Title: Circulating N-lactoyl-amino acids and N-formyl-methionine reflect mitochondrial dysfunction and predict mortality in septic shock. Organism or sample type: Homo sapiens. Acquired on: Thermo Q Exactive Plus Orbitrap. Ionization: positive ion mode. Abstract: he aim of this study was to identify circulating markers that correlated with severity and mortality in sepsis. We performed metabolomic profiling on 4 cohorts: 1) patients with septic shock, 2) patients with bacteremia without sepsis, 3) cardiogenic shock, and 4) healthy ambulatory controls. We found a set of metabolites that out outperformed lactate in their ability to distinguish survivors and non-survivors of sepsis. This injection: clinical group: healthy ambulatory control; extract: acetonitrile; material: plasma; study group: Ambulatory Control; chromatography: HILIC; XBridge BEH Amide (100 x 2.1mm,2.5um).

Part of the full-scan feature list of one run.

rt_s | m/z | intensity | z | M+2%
103 | 344.279 | 1.5e6 | 1 | -
104 | 496.340 | 3.3e8 | 1 | 4
104 | 520.340 | 1.4e8 | 1 | -
104 | 991.671 | 3.6e6 | 1 | 16
104 | 526.292 | 2.0e6 | 1 | -
104 | 508.376 | 2.0e6 | 1 | -
105 | 100.076 | 2.3e7 | - | -
105 | 502.292 | 3.7e6 | 1 | -
105 | 554.392 | 2.4e6 | 1 | -
105 | 342.264 | 1.7e6 | 1 | -
105 | 519.326 | 1.4e6 | - | -
107 | 494.324 | 7.3e6 | 1 | -
107 | 482.324 | 5.3e6 | 1 | 4
107 | 482.360 | 2.8e6 | 1 | -
107 | 480.309 | 1.6e6 | 1 | -
108 | 100.076 | 1.3e8 | - | -
109 | 478.293 | 3.6e6 | 1 | -
109 | 454.292 | 1.5e6 | 1 | -
109 | 702.562 | 1.3e6 | - | -
110 | 100.076 | 1.4e8 | 1 | -
110 | 181.072 | 1.6e7 | 1 | -
110 | 468.308 | 6.0e6 | 1 | 5
110 | 403.361 | 4.2e6 | 1 | 4
110 | 144.102 | 2.0e6 | 1 | -
111 | 101.079 | 7.9e6 | 1 | -
111 | 199.144 | 1.5e6 | 1 | -
113 | 381.367 | 5.9e6 | 1 | 3
114 | 213.098 | 1.7e6 | 1 | -
117 | 123.055 | 3.3e6 | 1 | -
120 | 118.086 | 1.7e6 | - | -
123 | 185.128 | 1.8e7 | 1 | -
123 | 170.117 | 1.8e6 | 1 | -
123 | 126.091 | 1.3e6 | 1 | -
135 | 524.371 | 3.3e7 | 1 | 5
135 | 544.339 | 1.2e7 | 1 | -
135 | 546.355 | 3.9e6 | 1 | -
137 | 496.340 | 1.3e8 | 1 | 5
137 | 520.340 | 4.9e7 | 1 | -
137 | 522.356 | 2.4e7 | 1 | -
137 | 153.066 | 2.0e7 | 1 | 1
137 | 154.069 | 1.7e6 | 1 | -
138 | 494.324 | 3.5e6 | 1 | -
138 | 510.355 | 2.6e6 | 1 | -
138 | 169.097 | 2.5e6 | - | -
138 | 542.322 | 2.4e6 | 1 | -
140 | 554.393 | 2.4e6 | - | -
140 | 991.672 | 1.5e6 | 1 | 15
140 | 136.039 | 1.4e6 | 1 | -
141 | 116.071 | 2.8e6 | 1 | -
144 | 268.191 | 3.3e6 | 1 | -
145 | 518.322 | 6.8e6 | 1 | -
145 | 468.308 | 4.5e6 | 1 | 4
145 | 314.232 | 4.1e6 | 1 | 3
145 | 316.248 | 3.2e6 | 1 | 2
145 | 160.097 | 3.0e6 | 1 | -
145 | 482.324 | 2.7e6 | 1 | -
145 | 478.293 | 1.8e6 | 1 | -
145 | 502.292 | 1.5e6 | 1 | -
145 | 534.295 | 1.5e6 | 1 | 6
145 | 482.360 | 1.4e6 | 1 | -
150 | 96.044 | 2.1e6 | 1 | -
154 | 96.044 | 2.5e6 | 1 | -
156 | 121.072 | 4.0e6 | 1 | -
159 | 172.040 | 2.6e6 | 1 | 4
161 | 116.071 | 1.3e6 | 1 | -
170 | 310.201 | 9.2e6 | 1 | 2
170 | 512.335 | 1.3e6 | 1 | 5
171 | 288.217 | 2.8e6 | 1 | 1
172 | 291.236 | 1.6e7 | 1 | 2
187 | 159.028 | 5.9e6 | 1 | -
187 | 175.002 | 1.4e6 | 1 | 7
187 | 305.197 | 1.3e6 | 1 | -
189 | 137.046 | 2.5e7 | 1 | 1
190 | 286.201 | 3.2e7 | 1 | 1
190 | 247.144 | 3.2e7 | 1 | 1
190 | 188.071 | 3.6e6 | 1 | -
191 | 250.105 | 6.3e6 | 1 | -
191 | 114.060 | 2.5e6 | - | -
192 | 113.035 | 4.7e6 | 1 | -
193 | 284.185 | 5.8e6 | 1 | -
193 | 114.062 | 5.8e6 | - | -
193 | 136.048 | 5.5e6 | 1 | -
193 | 172.119 | 1.4e6 | 1 | -
193 | 114.059 | 1.2e6 | - | -
194 | 249.107 | 2.6e6 | - | -
198 | 114.066 | 1.2e9 | 1 | -
198 | 227.125 | 1.6e8 | 1 | -
198 | 115.069 | 5.2e7 | 1 | -
198 | 115.063 | 1.3e7 | 1 | -
198 | 228.122 | 3.3e6 | 1 | -
200 | 114.026 | 1.5e6 | - | -
200 | 114.108 | 1.2e6 | - | -
201 | 166.072 | 2.8e6 | 1 | -
206 | 115.070 | 6.7e6 | - | -
206 | 260.186 | 2.4e6 | 1 | -
206 | 247.092 | 1.8e6 | 1 | -
206 | 115.050 | 1.5e6 | 1 | -
209 | 116.107 | 3.5e6 | 1 | -
210 | 271.092 | 2.5e6 | 1 | 2
213 | 181.053 | 5.5e6 | 1 | 5
219 | 464.192 | 1.2e7 | 1 | 4
220 | 181.072 | 6.2e6 | 1 | -
220 | 711.070 | 4.7e6 | 1 | -
220 | 338.050 | 3.3e6 | - | -
220 | 340.047 | 2.6e6 | - | -
220 | 709.073 | 2.5e6 | 1 | -
220 | 336.053 | 1.7e6 | - | -
221 | 265.118 | 3.2e7 | 1 | 1
221 | 199.083 | 7.6e6 | 1 | 1
221 | 713.067 | 5.9e6 | 1 | 78
221 | 130.050 | 3.8e6 | 1 | -
221 | 717.061 | 2.6e6 | 1 | 42
221 | 446.053 | 2.3e6 | - | -
221 | 157.072 | 2.1e6 | 1 | 11
221 | 444.056 | 1.9e6 | - | -
221 | 100.051 | 1.7e6 | 1 | 7
221 | 448.051 | 1.3e6 | - | -
222 | 196.061 | 4.9e6 | 1 | 12
224 | 304.212 | 1.9e6 | 1 | -
224 | 240.102 | 1.5e6 | 1 | -
224 | 170.118 | 1.3e6 | 1 | -
225 | 169.061 | 2.4e6 | 1 | -
226 | 130.061 | 6.1e6 | 1 | 1
227 | 255.227 | 4.4e7 | 1 | 1
227 | 121.028 | 5.2e6 | 1 | -
227 | 268.075 | 1.3e6 | 1 | 4
229 | 246.170 | 7.6e6 | 1 | 1
231 | 146.027 | 7.6e6 | 1 | 4
231 | 266.139 | 1.7e6 | 1 | -
232 | 172.124 | 1.4e6 | - | -
235 | 172.133 | 2.9e8 | 1 | -
235 | 154.123 | 2.1e7 | 1 | 1
235 | 137.096 | 1.9e6 | 1 | -
235 | 95.085 | 1.9e6 | 1 | -
235 | 343.259 | 1.8e6 | 1 | -
235 | 119.086 | 1.3e6 | 1 | -
235 | 91.054 | 1.2e6 | 1 | -
236 | 194.115 | 1.1e7 | 1 | -
236 | 210.089 | 1.7e6 | 1 | 7
236 | 114.066 | 1.4e6 | - | -
242 | 118.123 | 2.0e6 | 1 | -
243 | 249.061 | 3.7e6 | 1 | -
243 | 138.055 | 3.1e6 | 1 | -
244 | 409.187 | 3.3e6 | 1 | 4
244 | 159.092 | 2.9e6 | 1 | -
244 | 146.060 | 2.4e6 | - | -
245 | 205.097 | 1.0e8 | 1 | 1
245 | 188.071 | 6.8e7 | 1 | -
245 | 227.079 | 1.6e7 | 1 | 1
245 | 243.053 | 8.0e6 | 1 | 7
245 | 175.071 | 3.1e6 | 1 | -
245 | 144.081 | 1.3e6 | 1 | -
247 | 118.065 | 2.9e6 | 1 | 8
247 | 114.066 | 1.5e6 | - | -
248 | 166.086 | 2.4e8 | 1 | -
248 | 120.081 | 1.0e8 | 1 | 1
248 | 121.084 | 8.7e6 | 1 | -
248 | 103.054 | 8.1e6 | 1 | -
248 | 149.060 | 2.1e6 | 1 | -
248 | 131.049 | 2.0e6 | - | -
248 | 107.049 | 1.3e6 | 1 | -
249 | 235.173 | 4.9e7 | 1 | 1
249 | 209.092 | 1.4e7 | 1 | -
249 | 231.074 | 5.9e6 | 1 | -
249 | 192.065 | 2.7e6 | 1 | 2
249 | 130.050 | 1.5e6 | 1 | -
250 | 232.154 | 1.4e7 | 1 | 1
250 | 220.064 | 4.2e6 | 1 | -
250 | 242.046 | 2.6e6 | - | -
250 | 210.050 | 1.4e6 | 1 | -
255 | 132.102 | 2.3e8 | 1 | -
255 | 133.105 | 1.6e7 | 1 | -
255 | 87.100 | 4.6e6 | 1 | -
255 | 176.066 | 1.5e6 | - | -
257 | 86.096 | 6.9e7 | 1 | -
257 | 115.087 | 1.8e6 | 1 | -
257 | 257.074 | 1.3e6 | 1 | -
258 | 94.065 | 3.5e6 | 1 | -
259 | 267.059 | 9.1e6 | 1 | 1
261 | 202.119 | 7.5e6 | 1 | -
261 | 142.086 | 1.6e6 | 1 | -
262 | 242.100 | 2.9e6 | 1 | -
262 | 220.118 | 1.7e6 | 1 | -
263 | 122.081 | 1.2e6 | 1 | 4
266 | 564.185 | 4.1e6 | 1 | 30
267 | 132.102 | 1.2e8 | 1 | -
267 | 84.081 | 5.2e6 | 1 | 1
267 | 87.100 | 3.6e6 | - | -
267 | 176.066 | 1.3e6 | - | -
268 | 86.096 | 5.9e7 | 1 | -
268 | 148.097 | 3.3e6 | 1 | -
268 | 131.090 | 2.3e6 | 1 | 20
269 | 104.107 | 2.5e6 | - | -
270 | 192.123 | 1.2e6 | 1 | -
272 | 139.050 | 6.0e6 | 1 | -
272 | 244.079 | 5.9e6 | 1 | 1
272 | 86.060 | 3.8e6 | 1 | -
272 | 175.058 | 2.8e6 | 1 | -
272 | 146.081 | 2.2e6 | 1 | -
272 | 168.063 | 1.8e6 | 1 | -
273 | 221.158 | 2.9e7 | 1 | 1
273 | 218.139 | 2.3e7 | 1 | 1
273 | 158.118 | 7.0e6 | 1 | -
274 | 150.058 | 4.1e7 | 1 | 4
274 | 133.032 | 1.1e7 | 1 | 4
274 | 104.053 | 4.0e6 | 1 | 5
274 | 151.062 | 2.3e6 | 1 | 4
274 | 194.022 | 1.2e6 | 1 | 4
275 | 246.095 | 2.7e6 | 1 | -
278 | 104.107 | 1.6e8 | - | -
279 | 118.086 | 4.7e8 | 1 | -
279 | 235.165 | 2.6e7 | 1 | 1
279 | 119.090 | 2.5e7 | 1 | -
279 | 261.181 | 2.5e7 | 1 | 1
279 | 257.147 | 2.1e7 | 1 | -
279 | 140.068 | 1.7e7 | 1 | -
279 | 221.186 | 1.2e7 | 1 | -
279 | 283.163 | 8.4e6 | 1 | -
279 | 156.042 | 3.0e6 | 1 | 8
280 | 144.102 | 2.0e8 | 1 | -
280 | 145.105 | 1.5e7 | 1 | -
280 | 247.202 | 9.8e6 | 1 | -
280 | 287.196 | 8.5e6 | 1 | -
280 | 166.084 | 3.6e6 | 1 | -
280 | 309.178 | 1.4e6 | - | -
282 | 202.155 | 5.1e6 | 1 | -
282 | 156.077 | 1.5e6 | - | -
284 | 176.139 | 6.9e6 | 1 | -
285 | 411.050 | 6.0e6 | 1 | -
285 | 94.065 | 1.9e6 | 1 | -
286 | 105.110 | 1.2e7 | 1 | -
287 | 104.107 | 2.2e8 | 1 | -
287 | 182.081 | 8.8e7 | 1 | -
287 | 165.055 | 1.7e7 | 1 | 1
287 | 136.076 | 1.5e7 | 1 | -
287 | 123.044 | 4.9e6 | 1 | -
287 | 119.049 | 2.5e6 | 1 | -
287 | 147.044 | 2.2e6 | 1 | -
287 | 91.054 | 1.6e6 | 1 | 10
287 | 204.063 | 1.3e6 | - | -
289 | 138.055 | 1.2e8 | 1 | -
289 | 72.081 | 9.5e6 | - | -
289 | 196.108 | 1.5e6 | - | -
291 | 180.049 | 7.9e6 | 1 | 1
291 | 158.067 | 3.4e6 | - | -
291 | 119.016 | 2.9e6 | 1 | 4
291 | 391.102 | 1.6e6 | 1 | -
291 | 196.023 | 1.4e6 | - | -
291 | 122.081 | 1.2e6 | 1 | -
292 | 188.103 | 1.9e6 | 1 | -
293 | 160.097 | 1.1e7 | 1 | -
293 | 148.097 | 1.0e7 | 1 | -
293 | 148.004 | 3.1e6 | - | -
293 | 118.083 | 1.3e6 | - | -
294 | 126.022 | 5.4e7 | 1 | 4
294 | 72.081 | 3.8e7 | 1 | -
294 | 243.101 | 2.2e6 | 1 | 3
294 | 523.048 | 1.5e6 | 1 | 17
294 | 212.103 | 1.4e6 | - | -
294 | 773.077 | 1.3e6 | 1 | 28
295 | 262.165 | 1.9e6 | 1 | -
295 | 251.037 | 1.3e6 | - | -
296 | 171.076 | 3.1e6 | 1 | -
298 | 104.071 | 2.0e7 | 1 | -
299 | 204.123 | 3.2e8 | 1 | 1
299 | 207.142 | 1.1e8 | 1 | 1
299 | 146.081 | 4.8e6 | 1 | -
299 | 226.105 | 2.4e6 | 1 | -
301 | 229.155 | 3.3e7 | 1 | -
301 | 70.065 | 1.2e7 | 1 | -
301 | 138.053 | 6.2e6 | - | -
301 | 130.086 | 5.6e6 | 1 | -
301 | 137.071 | 5.4e6 | 1 | -
301 | 180.049 | 3.7e6 | - | -
301 | 169.986 | 2.3e6 | - | -
301 | 160.034 | 1.4e6 | - | -
302 | 200.035 | 3.2e6 | 1 | 4
302 | 197.090 | 2.2e6 | - | -
303 | 116.071 | 6.4e8 | 1 | -
303 | 117.074 | 3.7e7 | 1 | 1
303 | 175.108 | 3.7e6 | 1 | -
303 | 199.069 | 1.2e6 | - | -
305 | 205.068 | 6.8e7 | 1 | 1
305 | 173.092 | 7.7e6 | 1 | -
305 | 148.004 | 4.4e6 | 1 | 4
305 | 241.155 | 3.1e6 | 1 | -
306 | 186.113 | 9.7e6 | 1 | -
306 | 244.079 | 5.5e6 | - | -
306 | 182.081 | 5.3e6 | 1 | -
306 | 178.053 | 4.2e6 | 1 | -
306 | 250.099 | 3.7e6 | 1 | -
306 | 122.081 | 1.8e6 | - | -
306 | 389.136 | 1.7e6 | - | -
306 | 182.048 | 1.6e6 | 1 | 7
307 | 203.053 | 1.0e8 | 1 | 1
307 | 209.073 | 6.6e7 | 1 | 1
307 | 208.069 | 4.3e6 | - | -
307 | 219.027 | 1.7e6 | - | -
307 | 383.116 | 1.2e6 | 1 | -
308 | 268.154 | 7.2e7 | 1 | 1
308 | 141.066 | 1.4e7 | 1 | -
308 | 282.120 | 6.9e6 | 1 | -
308 | 188.128 | 3.7e6 | 1 | -
308 | 248.149 | 3.4e6 | 1 | -
308 | 198.088 | 2.4e6 | - | -
308 | 160.097 | 1.5e6 | - | -
308 | 397.122 | 1.2e6 | 1 | -
309 | 147.047 | 5.5e6 | 1 | 5
309 | 164.074 | 4.6e6 | - | -
309 | 157.061 | 2.5e6 | - | -
309 | 204.134 | 1.4e6 | 1 | -
309 | 117.068 | 1.3e6 | - | -
310 | 198.097 | 8.1e6 | 1 | 1
310 | 204.118 | 5.4e6 | - | -
310 | 180.087 | 3.7e6 | 1 | -
310 | 186.107 | 2.5e6 | - | -
310 | 312.111 | 2.3e6 | 1 | -
312 | 247.092 | 3.6e6 | 1 | -
313 | 104.071 | 3.7e7 | 1 | -
313 | 132.066 | 1.4e6 | 1 | -
314 | 286.120 | 2.4e6 | - | -
314 | 277.089 | 1.3e6 | - | -
315 | 162.113 | 3.7e7 | 1 | 1
315 | 230.096 | 1.0e7 | 1 | 4
315 | 106.086 | 6.8e6 | 1 | -
315 | 252.078 | 6.1e6 | 1 | -
315 | 343.063 | 2.4e6 | 1 | -
315 | 366.116 | 1.2e6 | - | -
316 | 344.134 | 2.6e6 | 1 | -
316 | 246.091 | 2.2e6 | - | -
316 | 302.121 | 2.1e6 | 1 | -
316 | 128.071 | 2.0e6 | 1 | -
316 | 350.154 | 1.5e6 | 1 | -
316 | 132.077 | 1.5e6 | - | -
316 | 308.141 | 1.3e6 | - | -
317 | 169.036 | 1.5e7 | 1 | -
317 | 280.139 | 1.4e7 | 1 | -
317 | 269.124 | 1.2e7 | 1 | -
317 | 286.159 | 8.8e6 | - | -
317 | 134.081 | 5.5e6 | 1 | -
317 | 148.097 | 3.0e6 | 1 | -
317 | 396.108 | 2.3e6 | - | -
319 | 90.055 | 1.7e6 | 1 | -
319 | 131.118 | 1.2e6 | 1 | -
320 | 122.081 | 3.6e6 | 1 | -
320 | 295.129 | 2.0e6 | - | -
320 | 417.198 | 1.3e6 | 1 | -
321 | 277.090 | 4.8e6 | 1 | -
321 | 148.043 | 2.7e6 | 1 | 4
322 | 293.063 | 4.1e6 | - | -
322 | 219.027 | 2.3e6 | - | -
322 | 143.082 | 2.0e6 | - | -
322 | 166.086 | 1.9e6 | - | -
322 | 225.047 | 1.6e6 | - | -
322 | 245.107 | 1.2e6 | - | -
322 | 160.097 | 1.2e6 | 1 | -
325 | 156.042 | 1.6e6 | - | -
325 | 119.925 | 1.5e6 | - | -
326 | 96.928 | 4.6e6 | - | -
328 | 136.940 | 2.9e8 | 1 | 15
328 | 234.917 | 1.4e8 | 1 | 22
328 | 332.894 | 1.1e8 | 1 | 29
328 | 176.875 | 7.5e7 | 1 | 22
328 | 94.930 | 3.1e7 | - | -
328 | 430.871 | 2.2e7 | 1 | 36
328 | 528.848 | 1.8e7 | 1 | 41
328 | 290.884 | 1.5e7 | 1 | 26
328 | 626.825 | 1.2e7 | 1 | 46
328 | 372.829 | 9.0e6 | 1 | 33
328 | 470.806 | 4.2e6 | 1 | 39
328 | 192.907 | 3.3e6 | - | -
328 | 666.760 | 3.1e6 | 1 | 47
328 | 119.925 | 2.9e6 | - | -
328 | 724.802 | 2.7e6 | 1 | 54
328 | 316.920 | 2.4e6 | 1 | 22
328 | 274.852 | 2.4e6 | 1 | 25
328 | 238.913 | 2.3e6 | 1 | -
328 | 568.783 | 2.2e6 | 1 | 42
328 | 334.874 | 2.1e6 | 1 | 36
328 | 764.737 | 2.0e6 | 1 | 53
328 | 530.827 | 1.8e6 | 1 | 42
328 | 218.943 | 1.7e6 | - | -
328 | 628.803 | 1.7e6 | 1 | 54
328 | 140.936 | 1.6e6 | - | -
328 | 486.838 | 1.4e6 | - | -
328 | 532.845 | 1.4e6 | 1 | -
328 | 330.819 | 1.4e6 | - | -
329 | 336.890 | 3.1e6 | 1 | 7
330 | 658.861 | 2.2e6 | 1 | 42
330 | 655.851 | 1.4e6 | 1 | 53
332 | 165.967 | 3.3e7 | 1 | 14
332 | 93.065 | 1.5e7 | - | -
332 | 364.931 | 1.0e7 | 1 | 30
332 | 266.954 | 1.0e7 | - | -
332 | 90.055 | 9.2e6 | 1 | 4
332 | 170.975 | 7.2e6 | - | -
332 | 361.921 | 6.9e6 | 1 | 25
332 | 263.944 | 6.4e6 | 1 | 22
332 | 560.885 | 2.6e6 | 1 | 42
332 | 462.908 | 2.4e6 | 1 | 37
